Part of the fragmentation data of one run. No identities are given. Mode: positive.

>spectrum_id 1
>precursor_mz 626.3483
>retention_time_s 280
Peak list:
626.3518,100
188.0983,7
133.0846,8

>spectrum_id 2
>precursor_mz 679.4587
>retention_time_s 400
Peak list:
679.4588,100

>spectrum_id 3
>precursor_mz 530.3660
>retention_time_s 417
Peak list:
530.3668,100
261.1303,6
217.1027,6

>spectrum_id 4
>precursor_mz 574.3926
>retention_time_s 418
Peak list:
574.3912,100
305.1584,7
261.1324,3

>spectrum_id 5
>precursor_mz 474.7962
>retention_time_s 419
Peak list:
474.7955,100
472.2825,8
446.3475,16
438.2431,6
402.3206,10
367.2483,8
366.7501,13
358.2924,8
349.1873,11
345.2366,10
344.7321,8
323.2239,6
322.7199,15
305.1569,7

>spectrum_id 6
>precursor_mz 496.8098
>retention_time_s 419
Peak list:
496.8076,100
490.3740,11
481.2607,7
437.2326,8
393.2042,11
389.2631,6
388.7573,8
366.7471,13
349.1820,11
345.2339,8
344.7332,17
322.7240,8
319.6945,7
305.1538,8

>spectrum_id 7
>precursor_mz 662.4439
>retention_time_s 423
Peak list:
662.4442,100
228.2245,1
227.2182,1
226.2161,2

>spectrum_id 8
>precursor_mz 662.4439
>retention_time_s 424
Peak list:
662.4449,100
227.2211,2
226.2172,3

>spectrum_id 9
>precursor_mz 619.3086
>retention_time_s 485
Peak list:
619.3098,100
617.3668,3
584.6816,3
499.3621,11
133.0847,3

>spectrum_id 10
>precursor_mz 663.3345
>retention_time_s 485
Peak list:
663.3337,100
661.4500,3
661.3958,5
628.3890,3
628.0126,2
562.4058,2
544.3956,3
543.3823,8

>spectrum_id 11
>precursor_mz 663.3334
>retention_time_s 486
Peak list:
663.3336,100
661.3989,6
563.4062,5
543.3832,5

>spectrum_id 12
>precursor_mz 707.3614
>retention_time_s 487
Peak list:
707.3617,100
666.4073,6
607.4279,5
587.4118,5

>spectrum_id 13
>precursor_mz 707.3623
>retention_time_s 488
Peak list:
707.3618,100
666.9114,6
666.4111,4
608.4393,4
607.4282,6
605.4178,6
587.4059,4

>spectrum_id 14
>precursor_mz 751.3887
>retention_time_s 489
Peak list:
751.3887,100
710.4479,6
651.4534,4
650.4513,9

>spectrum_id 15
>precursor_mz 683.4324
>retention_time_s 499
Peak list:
683.4318,100

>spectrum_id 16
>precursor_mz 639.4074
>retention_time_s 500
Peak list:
639.4054,100

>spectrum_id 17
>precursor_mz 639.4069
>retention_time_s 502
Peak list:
639.4069,100

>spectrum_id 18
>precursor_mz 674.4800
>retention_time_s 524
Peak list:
674.4809,100
283.2841,3
282.2805,2

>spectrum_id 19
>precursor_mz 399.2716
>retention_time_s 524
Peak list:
399.2717,100
341.2682,12

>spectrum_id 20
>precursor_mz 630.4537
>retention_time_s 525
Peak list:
630.4545,100
283.2797,2
282.2830,2

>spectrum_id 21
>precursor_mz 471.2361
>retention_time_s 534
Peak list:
471.2362,100
391.2775,5
142.9386,12

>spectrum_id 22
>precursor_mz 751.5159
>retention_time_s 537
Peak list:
751.5158,100
702.9472,4

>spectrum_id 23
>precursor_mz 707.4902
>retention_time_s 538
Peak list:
707.4907,100

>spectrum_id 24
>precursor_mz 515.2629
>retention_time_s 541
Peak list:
515.2618,100
395.3109,9
177.1148,5
142.9390,9
133.0858,5

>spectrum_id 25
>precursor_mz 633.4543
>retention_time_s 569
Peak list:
633.4543,100

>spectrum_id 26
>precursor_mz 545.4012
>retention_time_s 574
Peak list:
545.4014,100

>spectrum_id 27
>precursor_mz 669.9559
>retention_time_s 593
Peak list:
471.3217,40
377.2169,44
333.1885,38
221.1400,40
188.1076,35
177.1118,100
144.0765,83
133.0878,61

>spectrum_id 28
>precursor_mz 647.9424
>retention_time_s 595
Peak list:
377.2155,50
333.1909,40
221.1387,76
177.1118,76
166.0899,54
144.0764,43
133.0853,100

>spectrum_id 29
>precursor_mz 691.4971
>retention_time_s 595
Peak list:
691.4953,100
177.1101,3

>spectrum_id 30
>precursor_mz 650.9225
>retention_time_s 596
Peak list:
650.9221,100
648.4706,31
647.4677,49
189.1039,8
166.0882,26
144.0794,12

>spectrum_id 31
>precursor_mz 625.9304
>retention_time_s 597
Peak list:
371.2412,40
333.1871,51
283.2652,52
177.1119,100
166.0911,42
144.0776,81
133.0863,87

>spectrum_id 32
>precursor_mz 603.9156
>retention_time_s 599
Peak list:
421.2484,41
377.2160,67
331.1743,40
221.1417,47
188.1065,47
177.1127,100
166.0887,48
144.0782,93
133.0861,65

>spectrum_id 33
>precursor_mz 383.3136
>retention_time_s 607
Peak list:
383.3114,100
368.3889,19
350.3765,7
338.3732,5

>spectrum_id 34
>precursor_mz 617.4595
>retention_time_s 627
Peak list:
617.4605,100
615.4138,2

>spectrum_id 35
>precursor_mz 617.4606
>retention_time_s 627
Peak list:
617.4606,100

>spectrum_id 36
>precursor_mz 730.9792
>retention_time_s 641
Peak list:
730.9764,100
728.9882,22
728.4922,19
465.2611,8
377.2148,8
210.1189,8
188.1008,19
177.1127,17
133.0876,10

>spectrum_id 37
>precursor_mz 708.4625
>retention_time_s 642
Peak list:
708.4604,100
706.4902,6
377.2192,10
333.1909,7
210.1196,10
166.0899,9
144.0774,8
133.0851,8

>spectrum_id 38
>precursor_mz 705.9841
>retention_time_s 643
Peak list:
377.2095,53
333.1859,37
289.1651,46
232.1255,32
188.1061,49
177.1132,67
166.0887,47
144.0764,79
133.0860,100

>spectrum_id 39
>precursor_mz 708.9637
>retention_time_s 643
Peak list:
708.9639,100
377.2062,8
333.1935,9
177.1099,7
166.0875,9
144.0755,10
133.0864,11

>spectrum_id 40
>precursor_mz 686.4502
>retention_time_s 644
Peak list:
686.4486,100
422.2431,4
377.2132,4
333.1946,5
221.1413,4
177.1151,8
144.0765,8
133.0860,5

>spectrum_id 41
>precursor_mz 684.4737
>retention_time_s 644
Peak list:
455.3410,28
377.2134,47
333.1934,30
188.1021,28
177.1150,69
166.0920,87
144.0762,68
133.0867,100
117.0911,27

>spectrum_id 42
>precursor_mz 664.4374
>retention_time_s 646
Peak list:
664.4384,100
377.2126,3
333.1907,4
210.1164,4
177.1128,7
166.0938,4
144.0776,6
133.0854,6

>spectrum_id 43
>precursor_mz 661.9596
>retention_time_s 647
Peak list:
659.7453,38
659.4634,34
499.3507,27
421.2316,44
377.2154,33
333.1920,36
188.1022,50
177.1126,83
166.0902,100
144.0785,90
133.0875,52

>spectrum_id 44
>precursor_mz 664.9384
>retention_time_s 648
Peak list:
664.9360,100
377.2155,6
210.1165,5
166.0919,7
144.0762,7
133.0888,6

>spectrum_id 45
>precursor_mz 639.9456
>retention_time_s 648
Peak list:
377.2118,47
188.1069,49
177.1120,85
166.0886,48
145.0802,45
144.0764,100
133.0836,54

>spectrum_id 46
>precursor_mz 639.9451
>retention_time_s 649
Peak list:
377.2152,34
375.2049,19
333.1854,32
243.1185,24
232.1323,16
221.1374,26
188.1025,34
177.1124,91
166.0912,45
144.0770,84
133.0862,100

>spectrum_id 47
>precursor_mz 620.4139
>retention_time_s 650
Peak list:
620.4097,100
463.2631,3
333.1900,7
144.0766,10

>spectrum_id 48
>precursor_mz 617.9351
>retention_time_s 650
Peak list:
615.4384,57
613.3431,28
377.2155,58
333.1900,23
221.1383,48
188.1012,24
177.1113,65
166.0905,45
155.1012,26
146.0930,26
144.0766,100
133.0852,59

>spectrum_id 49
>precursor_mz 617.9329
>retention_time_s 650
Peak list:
615.4390,33
613.3344,24
501.3400,15
499.3667,16
421.2462,26
377.2143,32
333.1856,24
221.1409,19
210.1176,16
188.1015,22
177.1137,60
166.0892,44
144.0772,30
133.0860,100

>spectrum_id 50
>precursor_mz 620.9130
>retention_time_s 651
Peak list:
620.9130,100
613.3328,4
570.3172,4
377.2139,6
188.1011,6
177.1125,8
166.0914,4
144.0798,5
133.0856,11

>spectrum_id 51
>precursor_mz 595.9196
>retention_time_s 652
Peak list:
421.2409,32
377.2182,28
333.1916,39
188.1021,29
177.1112,100
166.0893,51
144.0771,71
133.0869,91
111.1170,25

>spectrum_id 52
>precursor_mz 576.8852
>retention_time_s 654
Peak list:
576.8878,100
210.1244,7
177.1130,10
166.0893,8

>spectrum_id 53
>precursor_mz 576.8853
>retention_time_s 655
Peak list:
576.8843,100
177.1080,7
166.0910,9
144.0762,11
133.0856,16

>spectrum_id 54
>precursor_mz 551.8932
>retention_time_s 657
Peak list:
421.2359,26
377.2143,51
333.1890,41
221.1358,58
177.1118,97
166.0897,75
144.0767,100
133.0850,54

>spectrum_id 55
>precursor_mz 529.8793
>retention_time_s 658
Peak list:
377.2109,25
333.1884,28
177.1123,100
166.0892,56
144.0763,34
133.0869,62

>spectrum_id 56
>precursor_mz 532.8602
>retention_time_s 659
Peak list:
532.8604,100
525.2830,8
177.1130,13
133.0846,11

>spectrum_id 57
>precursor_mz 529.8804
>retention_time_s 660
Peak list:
525.2770,53
333.1933,48
221.1338,36
177.1119,96
166.0944,42
144.0788,82
133.0862,100

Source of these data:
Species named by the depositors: Homo sapiens
MS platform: maXis
Material: child mattress dust
Health: no asthma
Data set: Mattress Dust
MassIVE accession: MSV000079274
